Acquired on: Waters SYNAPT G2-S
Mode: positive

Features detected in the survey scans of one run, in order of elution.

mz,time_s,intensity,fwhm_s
341.089,1106,2.5e2,3
187.146,1108,4.0e2,2
513.235,1108,3.9e2,5
495.228,1108,4.9e2,3
245.149,1110,2.4e2,2
412.012,1110,2.3e2,3
115.958,1111,2.4e2,2
136.061,1112,3.2e2,2
187.148,1112,2.7e2,1
133.929,1112,2.5e2,2
821.028,1112,2.3e2,1
459.591,1112,2.3e2,4
98.961,1113,3.2e2,3
422.995,1113,2.5e2,3
235.168,1113,2.2e2,2
411.519,1114,3.2e2,2
97.969,1114,2.3e2,1
495.227,1115,4.7e2,2
411.010,1115,4.0e2,1
133.929,1115,2.3e2,2
341.090,1115,2.7e2,3
279.088,1116,2.8e2,2
455.558,1116,2.5e2,1
187.146,1117,2.4e2,2
402.010,1117,2.4e2,2
125.986,1117,2.4e2,1
104.009,1118,3.4e2,1
459.590,1118,2.6e2,5
97.969,1119,2.4e2,1
495.217,1119,3.8e2,2
393.999,1119,2.3e2,5
97.966,1119,2.5e2,1
411.518,1119,2.2e2,3
453.163,1121,3.8e2,4
113.963,1121,3.1e2,3
428.467,1121,3.3e2,2
437.188,1121,2.9e2,3
269.097,1121,2.8e2,2
428.030,1121,2.4e2,6
410.020,1121,2.2e2,7
125.985,1122,3.8e2,3
187.146,1122,3.4e2,1
412.014,1122,2.2e2,3
171.147,1123,2.6e2,3
194.116,1123,2.1e2,2
459.590,1124,2.9e2,2
459.593,1125,2.7e2,1
437.470,1125,4.3e2,3
187.147,1126,2.3e2,1
437.973,1127,2.2e2,5
97.968,1127,2.7e2,1
422.993,1127,2.3e2,2
341.091,1127,2.8e2,3
355.259,1127,2.5e2,2
113.963,1127,2.6e2,1
187.147,1128,2.5e2,3
411.523,1128,2.2e2,2
455.558,1129,2.2e2,2
473.610,1129,2.1e2,1
194.114,1129,2.4e2,2
279.091,1130,3.7e2,8
113.964,1130,3.3e2,1
445.576,1130,2.9e2,2
126.970,1130,2.3e2,1
104.007,1131,2.3e2,2
422.994,1132,2.5e2,1
459.591,1132,2.6e2,1
139.987,1132,2.2e2,2
513.234,1133,2.9e2,4
890.141,1134,2.2e2,2
341.089,1135,3.4e2,3
187.146,1135,2.2e2,3
100.956,1135,2.2e2,3
125.985,1135,2.8e2,3
821.024,1136,2.6e2,2
918.172,1137,2.2e2,1
495.223,1138,5.2e2,6
459.590,1138,2.2e2,3
279.091,1138,4.0e2,8
513.236,1138,3.1e2,1
422.997,1139,2.1e2,1
341.088,1139,3.0e2,4
350.250,1139,2.1e2,2
394.000,1140,2.4e2,2
445.574,1140,2.5e2,2
390.121,1142,2.6e2,1
411.519,1142,2.3e2,1
113.963,1143,3.3e2,2
115.957,1143,2.7e2,3
136.060,1143,2.9e2,2
115.958,1143,2.9e2,2
437.970,1144,2.2e2,1
141.958,1144,2.1e2,2
113.963,1145,3.0e2,1
126.970,1145,2.2e2,1
422.994,1146,3.8e2,2
194.115,1146,2.7e2,3
171.148,1148,2.8e2,2
187.146,1148,2.4e2,4
495.223,1149,4.0e2,7
139.987,1149,3.3e2,3
387.538,1149,2.8e2,1
411.521,1149,2.5e2,2
393.999,1149,2.3e2,3
269.094,1150,2.2e2,2
397.038,1150,2.7e2,2
269.099,1150,2.5e2,1
135.116,1150,2.3e2,1
268.262,1150,3.1e2,1
341.091,1151,2.8e2,3
187.145,1151,2.7e2,1
412.011,1151,2.5e2,2
350.250,1151,3.0e2,2
445.577,1151,2.5e2,3
411.516,1151,3.3e2,6
394.001,1151,3.2e2,3
133.929,1151,3.1e2,2
437.974,1151,3.0e2,1
460.092,1151,2.3e2,3
487.620,1152,2.6e2,3
125.985,1152,3.1e2,1
445.576,1152,3.9e2,1
410.022,1152,3.7e2,2
126.970,1152,2.2e2,1
341.088,1153,3.5e2,3
412.018,1154,2.4e2,1
422.995,1154,3.5e2,4
402.011,1154,2.3e2,5
397.039,1155,3.6e2,5
341.091,1155,2.4e2,1
821.022,1155,2.2e2,3
621.329,1155,2.4e2,2
410.020,1155,2.6e2,1
428.467,1155,2.3e2,6
100.956,1156,2.8e2,1
136.060,1156,4.3e2,2
487.623,1156,3.9e2,1
269.097,1156,3.1e2,2
126.970,1156,2.3e2,1
792.065,1156,2.4e2,1
387.537,1156,2.7e2,1
411.516,1156,3.7e2,3
445.575,1156,3.2e2,1
125.985,1157,3.1e2,5
279.088,1157,2.7e2,2
230.244,1157,2.6e2,1
133.929,1157,2.3e2,1
473.604,1157,3.9e2,5
459.593,1157,4.3e2,1
422.994,1158,3.7e2,3
137.986,1158,4.1e2,14
321.128,1158,4.7e2,5
428.031,1158,3.1e2,1
423.496,1158,2.4e2,4
150.062,1159,2.2e2,6
809.570,1161,3.0e2,5
325.196,1161,2.8e2,4
395.226,1161,2.3e2,5
391.121,1161,4.0e2,4
436.245,1161,3.3e2,5
77.038,1161,2.7e2,4
426.179,1161,2.7e2,3
261.182,1162,4.2e2,4
128.061,1162,3.3e2,3
449.215,1162,3.1e2,5
121.100,1162,3.0e2,4
198.115,1162,2.4e2,6
95.085,1162,2.3e2,5
189.162,1162,5.1e2,3
145.100,1162,4.9e2,5
428.196,1162,4.9e2,5
195.136,1162,4.3e2,4
393.295,1162,3.7e2,3
181.120,1162,3.6e2,3
207.135,1162,3.4e2,4
1001.201,1162,2.3e2,3
289.213,1163,4.8e2,4
133.100,1163,4.5e2,5
203.177,1163,3.2e2,6
173.131,1163,2.9e2,5
131.085,1163,2.6e2,4
816.053,1163,2.6e2,2
91.054,1163,2.5e2,3
413.232,1163,2.4e2,3
792.064,1163,2.3e2,4
235.167,1163,2.3e2,6
824.526,1163,5.2e2,2
135.116,1163,4.6e2,3
159.115,1163,4.5e2,3
455.558,1163,3.7e2,2
395.219,1163,3.2e2,3
341.088,1163,3.1e2,3
131.083,1163,3.1e2,4
93.069,1163,2.9e2,3
177.127,1163,2.8e2,5
768.575,1163,4.3e2,2
301.214,1163,3.8e2,2
118.064,1163,3.8e2,5
193.121,1163,3.5e2,3
163.147,1163,3.5e2,3
